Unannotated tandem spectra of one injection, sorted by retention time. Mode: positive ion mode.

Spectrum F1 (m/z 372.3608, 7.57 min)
<peaks>
328.2303 = 12
327.2263 = 60
327.1924 = 4
284.2707 = 8
283.2676 = 34
281.3070 = 8
280.2994 = 47
255.2353 = 16
120.1029 = 3
119.0863 = 4
92.0586 = 4
91.0546 = 100
90.9771 = 40
</peaks>

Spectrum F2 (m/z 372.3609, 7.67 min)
<peaks>
328.2365 = 6
327.2264 = 41
283.2627 = 14
281.3022 = 12
280.2993 = 48
255.2325 = 8
92.0580 = 7
91.0546 = 100
90.9770 = 28
</peaks>

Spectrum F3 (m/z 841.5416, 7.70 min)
<peaks>
621.4294 = 30
577.3932 = 40
533.3637 = 62
489.3390 = 88
445.3128 = 100
411.1463 = 34
401.2861 = 61
367.1117 = 76
323.0857 = 58
311.2933 = 49
309.2841 = 50
133.0875 = 58
89.0601 = 87
87.0453 = 32
</peaks>

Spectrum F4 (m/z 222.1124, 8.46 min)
<peaks>
222.1158 = 57
200.9721 = 90
200.0165 = 72
178.1251 = 19
177.9587 = 61
174.9953 = 19
165.0570 = 16
159.9713 = 21
156.9824 = 32
155.9745 = 100
141.9604 = 18
137.9657 = 16
119.0492 = 26
113.9639 = 29
</peaks>

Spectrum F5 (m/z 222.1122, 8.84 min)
<peaks>
222.1158 = 90
200.9721 = 99
200.0168 = 78
178.1251 = 24
177.9562 = 66
165.0564 = 21
163.0413 = 21
159.9711 = 37
156.9826 = 38
155.9745 = 100
141.9585 = 34
137.9657 = 22
119.0504 = 26
113.9640 = 42
</peaks>

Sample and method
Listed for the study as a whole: Homo sapiens, environmental samples
MS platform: Orbitrap (Q-Exactive)
Preparation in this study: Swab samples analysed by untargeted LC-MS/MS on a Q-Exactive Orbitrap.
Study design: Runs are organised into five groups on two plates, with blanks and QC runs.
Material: swab
Accession: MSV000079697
